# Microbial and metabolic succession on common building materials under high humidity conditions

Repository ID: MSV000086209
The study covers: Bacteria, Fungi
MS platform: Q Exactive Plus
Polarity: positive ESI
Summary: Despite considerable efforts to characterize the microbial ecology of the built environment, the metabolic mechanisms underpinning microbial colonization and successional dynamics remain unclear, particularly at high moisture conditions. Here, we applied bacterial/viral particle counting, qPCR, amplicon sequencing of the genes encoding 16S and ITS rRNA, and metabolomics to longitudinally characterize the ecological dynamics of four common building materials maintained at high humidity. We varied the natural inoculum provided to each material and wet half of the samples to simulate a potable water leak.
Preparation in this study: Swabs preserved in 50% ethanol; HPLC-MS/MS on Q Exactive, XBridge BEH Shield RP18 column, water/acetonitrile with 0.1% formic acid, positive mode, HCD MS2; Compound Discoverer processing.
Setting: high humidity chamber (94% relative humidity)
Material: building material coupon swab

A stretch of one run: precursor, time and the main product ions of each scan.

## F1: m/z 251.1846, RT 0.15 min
MZ & Height \\
59.0498 & 24 \\
81.0698 & 2 \\
89.8608 & 3 \\
101.0598 & 6 \\
113.9629 & 3 \\
120.0571 & 14 \\
127.8488 & 3 \\
148.8134 & 3 \\
149.0228 & 100 \\
162.1013 & 3 \\
164.8155 & 3 \\
169.9157 & 4 \\
194.9395 & 4 \\
210.9508 & 4 \\
214.9172 & 7 \\
232.9263 & 11 \\

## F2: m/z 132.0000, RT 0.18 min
MZ & Height \\
60.0448 & 3 \\
72.9376 & 100 \\
73.0653 & 8 \\
88.0045 & 7 \\
89.0022 & 3 \\
90.9479 & 28 \\
105.0700 & 3 \\
113.9636 & 78 \\
115.9638 & 5 \\

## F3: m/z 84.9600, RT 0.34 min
MZ & Height \\
56.9654 & 100 \\
67.0170 & 21 \\
67.0547 & 22 \\
69.0342 & 9 \\
84.9599 & 50 \\

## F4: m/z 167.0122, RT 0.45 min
MZ & Height \\
59.0498 & 5 \\
73.0652 & 13 \\
84.9600 & 100 \\
89.0600 & 6 \\
93.0702 & 3 \\
102.9704 & 8 \\
105.0333 & 6 \\
107.0853 & 7 \\
111.0205 & 9 \\
121.0072 & 3 \\
121.1010 & 4 \\
125.9859 & 4 \\
126.9716 & 3 \\
149.0230 & 24 \\
149.0437 & 8 \\
149.0960 & 3 \\
149.1323 & 4 \\
149.9612 & 2 \\
151.0960 & 4 \\

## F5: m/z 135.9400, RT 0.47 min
MZ & Height \\
56.9428 & 11 \\
59.0498 & 3 \\
72.9148 & 2 \\
72.9376 & 23 \\
73.0652 & 100 \\
74.0686 & 5 \\
74.9532 & 5 \\
89.0599 & 18 \\
90.0633 & 3 \\
90.9479 & 19 \\
91.0544 & 3 \\
95.0495 & 5 \\
107.0494 & 5 \\
107.0852 & 2 \\
118.9426 & 11 \\

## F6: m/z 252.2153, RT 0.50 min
MZ & Height \\
59.0496 & 38 \\
80.0070 & 5 \\
80.0122 & 6 \\
101.0599 & 27 \\
113.9635 & 11 \\
120.0568 & 22 \\
149.0227 & 100 \\
150.0266 & 13 \\
185.8705 & 6 \\
192.9405 & 6 \\
210.9493 & 11 \\
211.0181 & 8 \\
212.0359 & 8 \\
224.9271 & 11 \\
230.0471 & 9 \\

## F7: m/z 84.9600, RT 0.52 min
MZ & Height \\
54.0396 & 7 \\
56.9655 & 100 \\
67.0171 & 14 \\
67.0550 & 14 \\
84.9600 & 45 \\

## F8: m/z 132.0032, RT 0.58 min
MZ & Height \\
60.0449 & 5 \\
72.9376 & 100 \\
73.0653 & 10 \\
86.0603 & 2 \\
90.9479 & 25 \\
113.9636 & 76 \\

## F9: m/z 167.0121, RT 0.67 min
MZ & Height \\
59.0496 & 5 \\
73.0652 & 18 \\
84.9600 & 100 \\
87.0442 & 3 \\
89.0600 & 5 \\
102.9705 & 10 \\
105.0334 & 5 \\
107.0857 & 5 \\
109.0648 & 3 \\
111.0205 & 10 \\
121.1010 & 4 \\
125.9861 & 5 \\
149.0230 & 32 \\
149.0430 & 7 \\
149.0960 & 3 \\
149.1320 & 4 \\

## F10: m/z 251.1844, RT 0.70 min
MZ & Height \\
59.0498 & 20 \\
88.0759 & 3 \\
98.9843 & 6 \\
101.0598 & 4 \\
101.1224 & 2 \\
109.1007 & 3 \\
120.0570 & 13 \\
149.0229 & 100 \\
150.0269 & 4 \\
152.0467 & 4 \\
177.0544 & 4 \\
186.9228 & 4 \\
192.9397 & 4 \\
204.9331 & 3 \\
214.9172 & 15 \\
225.8443 & 3 \\
232.9275 & 14 \\

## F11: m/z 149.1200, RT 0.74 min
MZ & Height \\
58.9921 & 10 \\
59.0497 & 27 \\
73.0651 & 100 \\
85.0278 & 13 \\
90.0200 & 12 \\
93.0339 & 17 \\
121.0282 & 96 \\
123.9751 & 15 \\
130.9661 & 14 \\
132.0034 & 28 \\

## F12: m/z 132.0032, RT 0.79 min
MZ & Height \\
60.0449 & 7 \\
72.9376 & 100 \\
73.0652 & 13 \\
87.0444 & 3 \\
90.9479 & 28 \\
105.0699 & 3 \\
113.9635 & 78 \\

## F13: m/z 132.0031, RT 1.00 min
MZ & Height \\
60.0449 & 4 \\
72.9376 & 100 \\
73.0653 & 12 \\
90.9479 & 24 \\
105.0697 & 4 \\
113.9636 & 73 \\

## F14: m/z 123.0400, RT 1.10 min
MZ & Height \\
56.9654 & 15 \\
61.0078 & 3 \\
68.9826 & 32 \\
69.9832 & 3 \\
70.0130 & 16 \\
79.0182 & 36 \\
82.0141 & 7 \\
86.9562 & 3 \\
86.9929 & 100 \\
87.9936 & 9 \\
88.0233 & 12 \\
100.0244 & 7 \\
105.0032 & 60 \\
106.0039 & 6 \\

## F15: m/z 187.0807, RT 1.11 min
MZ & Height \\
56.9654 & 10 \\
84.9600 & 100 \\
85.9634 & 5 \\
86.9559 & 21 \\
86.9641 & 13 \\
100.9569 & 9 \\
100.9910 & 11 \\
101.9647 & 27 \\
102.9702 & 8 \\
107.0853 & 4 \\
107.9599 & 8 \\
109.1013 & 6 \\
112.9667 & 5 \\
113.9634 & 21 \\
116.9514 & 13 \\
117.9593 & 10 \\
118.9673 & 10 \\
119.0014 & 11 \\
119.9750 & 35 \\
124.0241 & 4 \\
128.0193 & 5 \\
128.9856 & 3 \\
131.0193 & 3 \\
132.9027 & 5 \\
141.9582 & 5 \\
141.9826 & 2 \\
142.0344 & 11 \\
145.0343 & 7 \\
145.9535 & 8 \\
146.9958 & 55 \\
147.0322 & 5 \\
147.0494 & 11 \\
151.9493 & 5 \\
163.9402 & 8 \\
163.9647 & 5 \\
165.0064 & 11 \\

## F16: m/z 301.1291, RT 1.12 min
MZ & Height \\
84.9600 & 100 \\
88.9529 & 6 \\
102.9704 & 5 \\
186.9217 & 3 \\
188.9549 & 2 \\
190.9145 & 3 \\
196.8912 & 5 \\
197.8918 & 15 \\
198.8893 & 63 \\
204.9322 & 2 \\
208.9247 & 2 \\
214.8840 & 7 \\
214.9013 & 3 \\
214.9171 & 19 \\
214.9695 & 2 \\
215.9030 & 19 \\
216.8996 & 85 \\
216.9502 & 7 \\
218.9097 & 26 \\
232.8943 & 6 \\
232.9284 & 18 \\
232.9812 & 6 \\
233.1061 & 5 \\
233.9130 & 3 \\
234.9106 & 18 \\
234.9599 & 3 \\
236.9205 & 22 \\
237.9075 & 2 \\
241.8823 & 8 \\
242.8789 & 27 \\
250.9368 & 5 \\
254.9306 & 5 \\
259.8913 & 10 \\
260.8896 & 42 \\
278.9005 & 7 \\

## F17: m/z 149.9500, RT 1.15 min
MZ & Height \\
56.9653 & 3 \\
59.0496 & 4 \\
68.9826 & 31 \\
71.9523 & 3 \\
73.0653 & 5 \\
82.0141 & 49 \\
84.9600 & 32 \\
86.9930 & 51 \\
100.0244 & 36 \\
105.0033 & 18 \\
105.9629 & 14 \\
110.0087 & 84 \\
114.9875 & 24 \\
118.0350 & 6 \\
121.0281 & 5 \\
128.0189 & 100 \\
131.0187 & 6 \\
132.0035 & 3 \\
132.9978 & 52 \\
146.0290 & 6 \\

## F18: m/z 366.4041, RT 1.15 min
MZ & Height \\
84.9598 & 9 \\
158.9272 & 3 \\
186.9225 & 8 \\
198.9399 & 8 \\
204.9330 & 8 \\
214.9168 & 100 \\
215.9209 & 9 \\
216.9153 & 2 \\
216.9493 & 17 \\
218.9106 & 6 \\
232.9272 & 81 \\
233.9299 & 10 \\
234.9600 & 9 \\
236.0105 & 5 \\
236.9205 & 5 \\
237.0065 & 2 \\
250.9369 & 17 \\
254.0213 & 2 \\
274.9399 & 2 \\
303.0057 & 10 \\
321.0155 & 6 \\

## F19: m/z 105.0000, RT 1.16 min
MZ & Height \\
56.9655 & 5 \\
68.9827 & 71 \\
69.9834 & 5 \\
84.9601 & 3 \\
86.9930 & 100 \\
87.9936 & 7 \\
105.0034 & 38 \\

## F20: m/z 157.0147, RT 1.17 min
MZ & Height \\
55.9460 & 8 \\
56.9654 & 62 \\
69.0704 & 5 \\
70.9423 & 3 \\
71.9407 & 9 \\
78.9975 & 4 \\
84.9600 & 10 \\
95.0857 & 3 \\
96.9720 & 28 \\
97.0076 & 2 \\
97.0649 & 2 \\
97.9916 & 15 \\
98.9755 & 38 \\
99.9352 & 16 \\
100.0243 & 2 \\
102.0913 & 3 \\
106.9919 & 15 \\
111.9683 & 29 \\
112.9667 & 100 \\
115.0468 & 5 \\
116.9858 & 17 \\
117.9455 & 26 \\
121.9576 & 2 \\
125.0024 & 5 \\
129.9786 & 3 \\
130.0094 & 3 \\
130.9771 & 5 \\
134.9962 & 3 \\
135.9558 & 3 \\
139.9626 & 3 \\
140.9612 & 26 \\

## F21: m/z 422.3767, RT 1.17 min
MZ & Height \\
84.9602 & 6 \\
91.0546 & 3 \\
158.9269 & 2 \\
186.9226 & 6 \\
204.9338 & 6 \\
214.9167 & 100 \\
215.9214 & 2 \\
216.9494 & 12 \\
218.9101 & 6 \\
232.9271 & 82 \\
233.9326 & 3 \\
234.9619 & 6 \\
236.9218 & 5 \\
250.9380 & 20 \\
362.8852 & 7 \\

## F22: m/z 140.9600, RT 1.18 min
MZ & Height \\
56.9655 & 7 \\
72.9376 & 2 \\
82.0142 & 100 \\
83.0148 & 6 \\
84.9601 & 18 \\
86.9562 & 6 \\
86.9644 & 3 \\
95.0859 & 3 \\
99.9353 & 3 \\
100.0246 & 72 \\
100.9910 & 4 \\
101.0252 & 4 \\
110.0090 & 2 \\
112.9671 & 3 \\
113.9636 & 10 \\
118.0350 & 6 \\
123.9545 & 4 \\
125.9863 & 4 \\
128.0194 & 2 \\

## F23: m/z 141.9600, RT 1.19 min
MZ & Height \\
56.9428 & 5 \\
56.9655 & 7 \\
60.9583 & 3 \\
72.9375 & 7 \\
82.0141 & 100 \\
82.9286 & 5 \\
83.0147 & 23 \\
84.0116 & 12 \\
84.9601 & 6 \\
86.9562 & 2 \\
88.9528 & 24 \\
100.0244 & 80 \\
101.0084 & 4 \\
101.0252 & 20 \\
102.0219 & 11 \\
113.9636 & 30 \\
118.0348 & 8 \\
119.0190 & 5 \\
119.0362 & 2 \\
123.9542 & 11 \\
125.0234 & 2 \\
130.0097 & 5 \\

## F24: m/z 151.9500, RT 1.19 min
MZ & Height \\
56.9653 & 5 \\
68.9827 & 32 \\
69.9833 & 8 \\
70.9802 & 4 \\
73.0654 & 8 \\
78.9975 & 4 \\
82.0142 & 59 \\
83.0148 & 14 \\
84.0117 & 10 \\
86.9931 & 48 \\
87.9936 & 13 \\
88.9529 & 4 \\
88.9905 & 7 \\
89.0602 & 5 \\
92.9499 & 7 \\
98.9755 & 6 \\
100.0245 & 38 \\
101.0250 & 11 \\
102.0220 & 5 \\
105.0034 & 18 \\
106.0045 & 4 \\
107.9599 & 13 \\
110.0087 & 87 \\
111.0096 & 23 \\
112.0061 & 16 \\
114.9876 & 15 \\
115.9886 & 5 \\
116.9855 & 5 \\
128.0190 & 100 \\
129.0199 & 33 \\
130.0164 & 17 \\
132.9979 & 27 \\
133.9990 & 11 \\
134.9949 & 8 \\
135.1013 & 4 \\
146.0298 & 5 \\

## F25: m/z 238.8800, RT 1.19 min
MZ & Height \\
59.0497 & 6 \\
84.9600 & 55 \\
88.9530 & 16 \\
91.0542 & 3 \\
103.0756 & 5 \\
105.0335 & 36 \\
105.9632 & 4 \\
134.9217 & 3 \\
157.0175 & 3 \\
160.9917 & 4 \\
163.0747 & 44 \\
174.0527 & 5 \\
174.9000 & 4 \\
179.0003 & 32 \\
188.9557 & 4 \\
191.0596 & 4 \\
192.0627 & 18 \\
197.0114 & 29 \\
198.0432 & 31 \\
198.9398 & 7 \\
201.9393 & 3 \\
202.8948 & 7 \\
202.9321 & 31 \\
203.0582 & 16 \\
211.0806 & 3 \\
216.0536 & 30 \\
216.9494 & 45 \\
219.8964 & 4 \\
219.9514 & 18 \\
220.0567 & 23 \\
220.9053 & 6 \\
220.9424 & 100 \\
220.9744 & 4 \\
221.0663 & 20 \\
234.9614 & 19 \\

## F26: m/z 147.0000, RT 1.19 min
MZ & Height \\
56.9654 & 6 \\
66.9337 & 5 \\
68.9826 & 12 \\
69.9834 & 7 \\
70.9801 & 4 \\
82.0141 & 29 \\
82.9285 & 18 \\
83.0147 & 21 \\
84.0116 & 15 \\
84.0811 & 5 \\
84.9442 & 29 \\
84.9600 & 40 \\
85.9453 & 4 \\
86.9929 & 32 \\
87.9559 & 7 \\
87.9936 & 19 \\
88.9528 & 78 \\
88.9905 & 13 \\
92.9497 & 5 \\
100.0244 & 27 \\
100.9388 & 44 \\
101.0251 & 24 \\
101.9400 & 4 \\
102.0220 & 15 \\
105.0033 & 17 \\
106.0039 & 13 \\
106.9632 & 6 \\
107.0008 & 8 \\
110.0086 & 73 \\
111.0094 & 75 \\
112.0061 & 51 \\
128.0189 & 92 \\
128.9334 & 25 \\
128.9494 & 5 \\
129.0200 & 100 \\
130.0162 & 68 \\

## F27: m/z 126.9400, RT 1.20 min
MZ & Height \\
56.9652 & 6 \\
68.9826 & 35 \\
82.0142 & 51 \\
84.9600 & 100 \\
86.9929 & 27 \\
100.0244 & 40 \\
105.0031 & 8 \\
110.0084 & 45 \\

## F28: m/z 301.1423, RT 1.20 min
MZ & Height \\
84.9600 & 100 \\
88.9528 & 4 \\
102.9702 & 9 \\
186.9221 & 4 \\
196.8914 & 5 \\
197.8921 & 16 \\
198.8891 & 61 \\
204.9323 & 4 \\
214.8845 & 9 \\
214.9172 & 24 \\
215.9023 & 20 \\
216.8996 & 98 \\
216.9486 & 2 \\
218.9099 & 15 \\
232.8950 & 8 \\
232.9273 & 18 \\
233.1059 & 6 \\
233.9135 & 4 \\
234.9103 & 21 \\
234.9610 & 2 \\
236.9202 & 13 \\
238.8665 & 2 \\
241.8824 & 6 \\
242.8787 & 29 \\
250.9384 & 5 \\
254.9314 & 4 \\
258.8919 & 2 \\
259.8924 & 10 \\
260.8895 & 47 \\
278.9001 & 11 \\
301.1394 & 17 \\

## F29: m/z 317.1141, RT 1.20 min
MZ & Height \\
84.9598 & 67 \\
113.9342 & 5 \\
148.8092 & 6 \\
158.9266 & 7 \\
186.9217 & 39 \\
194.8937 & 11 \\
196.8909 & 34 \\
204.9333 & 12 \\
212.9052 & 9 \\
214.9009 & 43 \\
214.9184 & 100 \\
216.9502 & 21 \\
221.9134 & 5 \\
230.8913 & 9 \\
232.8735 & 7 \\
232.9280 & 85 \\
240.8806 & 29 \\
247.1194 & 7 \\
248.9008 & 25 \\
250.9391 & 12 \\
252.8952 & 8 \\
256.8940 & 6 \\
258.8907 & 58 \\
265.2244 & 6 \\
276.8994 & 9 \\

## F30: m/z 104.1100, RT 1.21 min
MZ & Height \\
56.9654 & 4 \\
58.0658 & 1 \\
60.0814 & 15 \\
60.9584 & 2 \\
68.9827 & 27 \\
84.0154 & 1 \\
84.9600 & 2 \\
85.9635 & 2 \\
86.9560 & 1 \\
86.9930 & 40 \\
104.1071 & 100 \\

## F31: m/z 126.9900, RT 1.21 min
MZ & Height \\
56.9654 & 7 \\
68.9827 & 54 \\
72.9376 & 3 \\
80.9317 & 3 \\
81.0702 & 4 \\
82.0142 & 100 \\
82.9472 & 2 \\
84.9601 & 27 \\
85.9634 & 6 \\
86.9561 & 2 \\
86.9931 & 98 \\
91.0231 & 3 \\
98.9421 & 4 \\
99.0035 & 3 \\
100.0245 & 100 \\
100.9911 & 2 \\
105.0034 & 48 \\
105.0387 & 5 \\
110.0087 & 76 \\
118.0349 & 10 \\
123.0137 & 3 \\

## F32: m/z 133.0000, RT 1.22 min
MZ & Height \\
56.9655 & 100 \\
68.9827 & 8 \\
70.0657 & 3 \\
86.9930 & 29 \\
90.0915 & 2 \\
97.9915 & 12 \\
105.0034 & 19 \\
114.9873 & 3 \\
115.9639 & 2 \\
132.9978 & 8 \\

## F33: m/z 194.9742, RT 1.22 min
MZ & Height \\
56.9654 & 3 \\
84.9600 & 38 \\
88.9529 & 8 \\
89.0598 & 9 \\
105.9630 & 5 \\
108.9608 & 9 \\
109.9586 & 100 \\
112.0062 & 3 \\
112.9911 & 3 \\
130.9322 & 3 \\
130.9654 & 2 \\
131.0013 & 36 \\
149.0117 & 25 \\
152.9514 & 3 \\
153.9478 & 39 \\
158.9273 & 10 \\
158.9958 & 2 \\
159.0323 & 3 \\
163.0750 & 2 \\
171.9588 & 7 \\
176.9375 & 7 \\
177.0066 & 17 \\

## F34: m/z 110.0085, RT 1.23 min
MZ & Height \\
56.9655 & 100 \\
70.0131 & 35 \\
79.0182 & 71 \\
88.0234 & 48 \\

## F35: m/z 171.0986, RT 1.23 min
MZ & Height \\
69.0705 & 6 \\
71.9524 & 10 \\
84.0117 & 6 \\
84.9601 & 92 \\
88.9529 & 54 \\
88.9906 & 3 \\
102.0221 & 7 \\
102.9706 & 4 \\
106.9632 & 3 \\
108.9610 & 21 \\
109.9587 & 100 \\
112.0063 & 36 \\
112.9784 & 4 \\
125.9859 & 6 \\
129.9795 & 3 \\
130.0164 & 50 \\
130.9666 & 5 \\
131.0013 & 3 \\
131.0188 & 10 \\
148.0271 & 5 \\
152.9506 & 5 \\
153.9479 & 19 \\
171.0987 & 32 \\

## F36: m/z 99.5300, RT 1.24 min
MZ & Height \\
56.9654 & 100 \\
61.0079 & 3 \\
70.0131 & 16 \\
79.0183 & 48 \\
82.0141 & 6 \\
88.0234 & 22 \\

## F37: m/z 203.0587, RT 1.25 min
MZ & Height \\
56.9654 & 11 \\
84.9600 & 100 \\
85.0139 & 12 \\
98.9755 & 40 \\
99.9695 & 4 \\
100.9913 & 6 \\
103.0242 & 11 \\
107.0857 & 3 \\
116.9858 & 17 \\
117.9799 & 7 \\
119.0019 & 3 \\
125.9863 & 4 \\
129.0399 & 11 \\
131.0554 & 12 \\
133.0172 & 6 \\
133.0495 & 5 \\
134.9964 & 3 \\
140.0013 & 4 \\
143.9592 & 6 \\
143.9968 & 11 \\
145.0166 & 30 \\
147.0497 & 5 \\
149.0659 & 4 \\
157.0165 & 3 \\
157.0492 & 6 \\
161.0115 & 27 \\
161.0957 & 3 \\
163.0271 & 30 \\
175.0458 & 5 \\
175.0808 & 81 \\
176.0829 & 5 \\
179.0228 & 3 \\
185.0293 & 5 \\
193.0752 & 3 \\
193.0916 & 9 \\
203.0551 & 13 \\

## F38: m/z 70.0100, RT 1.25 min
MZ & Height \\
51.5153 & 7 \\
56.9654 & 100 \\
58.2036 & 6 \\
58.9984 & 26 \\
59.5217 & 82 \\
60.5204 & 15 \\
60.9582 & 17 \\
60.9960 & 9 \\
66.1531 & 7 \\

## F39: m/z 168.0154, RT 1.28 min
MZ & Height \\
56.9654 & 2 \\
82.0141 & 2 \\
84.9600 & 100 \\
85.9633 & 5 \\
86.9561 & 2 \\
100.0243 & 3 \\
102.9703 & 8 \\
105.9630 & 76 \\
110.0087 & 20 \\
125.9860 & 4 \\
128.0190 & 27 \\
149.9522 & 16 \\

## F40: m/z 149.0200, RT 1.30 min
MZ & Height \\
59.0498 & 5 \\
71.9522 & 3 \\
73.0652 & 10 \\
84.9271 & 3 \\
84.9600 & 61 \\
86.9429 & 5 \\
87.0442 & 3 \\
88.0758 & 2 \\
102.9376 & 7 \\
102.9703 & 2 \\
103.0240 & 3 \\
105.0383 & 3 \\
105.9629 & 5 \\
112.0061 & 2 \\
121.0281 & 13 \\
122.0189 & 2 \\
130.0167 & 2 \\
130.9321 & 4 \\
130.9658 & 4 \\
131.0185 & 8 \\
132.1014 & 8 \\
149.0228 & 100 \\
